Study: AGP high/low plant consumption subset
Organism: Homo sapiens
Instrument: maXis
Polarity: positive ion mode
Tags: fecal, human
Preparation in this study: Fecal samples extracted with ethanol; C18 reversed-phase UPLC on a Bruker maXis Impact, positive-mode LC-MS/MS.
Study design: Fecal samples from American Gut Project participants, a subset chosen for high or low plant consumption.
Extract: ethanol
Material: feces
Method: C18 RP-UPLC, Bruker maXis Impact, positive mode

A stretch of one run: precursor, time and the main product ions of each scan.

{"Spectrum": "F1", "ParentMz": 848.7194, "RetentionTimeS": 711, "productMz": [85.0997, 95.0843, 117.0894, 283.2625, 284.2689, 285.2761, 311.2956, 312.2982, 313.2986, 327.2878, 443.3765, 808.0023, 809.0037, 848.7227], "rel": [14, 13, 18, 999, 171, 18, 929, 168, 13, 12, 13, 67, 16, 471]}

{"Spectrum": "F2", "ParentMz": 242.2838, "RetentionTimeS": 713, "productMz": [85.1014, 111.0794, 155.1781, 208.8828, 242.2856], "rel": [142, 12, 16, 23, 999]}

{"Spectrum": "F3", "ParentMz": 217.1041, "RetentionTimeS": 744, "productMz": [87.0416, 144.9865, 150.9440, 175.9964, 217.1013], "rel": [119, 130, 104, 123, 999]}

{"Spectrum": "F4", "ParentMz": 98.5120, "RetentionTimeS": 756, "productMz": [77.9995, 86.0071, 86.0691, 86.9874, 87.0044, 95.0130, 96.0092], "rel": [82, 106, 38, 80, 502, 115, 999]}

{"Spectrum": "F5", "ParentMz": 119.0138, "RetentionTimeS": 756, "productMz": [76.9282, 94.9403, 116.9706], "rel": [368, 999, 508]}

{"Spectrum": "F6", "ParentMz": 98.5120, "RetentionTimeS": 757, "productMz": [77.9991, 87.0043, 90.9384, 96.0087], "rel": [120, 670, 45, 999]}

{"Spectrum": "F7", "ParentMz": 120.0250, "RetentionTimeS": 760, "productMz": [85.0114, 97.0103, 108.9611, 115.9581], "rel": [999, 630, 695, 695]}

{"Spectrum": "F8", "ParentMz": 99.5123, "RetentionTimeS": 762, "productMz": [74.9512, 77.9981, 78.9975, 87.0043, 87.9771, 88.0052, 88.9999, 90.9479, 92.9468, 96.0087, 97.0099, 98.0095], "rel": [32, 44, 31, 507, 31, 197, 12, 31, 30, 999, 880, 90]}

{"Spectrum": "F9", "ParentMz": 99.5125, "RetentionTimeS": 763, "productMz": [74.9364, 78.9969, 84.1108, 87.0051, 87.0509, 88.0057, 90.9462, 96.0098, 97.0092, 98.0080], "rel": [42, 148, 36, 900, 20, 129, 119, 999, 797, 76]}

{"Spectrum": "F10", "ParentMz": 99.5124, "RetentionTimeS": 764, "productMz": [75.9416, 75.9591, 78.9968, 82.9949, 87.0054, 88.0049, 89.9522, 90.9476, 92.9472, 96.0092, 97.0098, 98.0068], "rel": [79, 32, 107, 54, 967, 322, 73, 54, 132, 795, 999, 166]}

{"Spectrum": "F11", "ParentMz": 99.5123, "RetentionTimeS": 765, "productMz": [74.9363, 77.9999, 86.9758, 87.0040, 88.0066, 88.0222, 89.0023, 90.9465, 96.0103, 97.0093, 97.0317, 97.1243], "rel": [264, 401, 111, 925, 204, 279, 316, 71, 646, 999, 74, 123]}
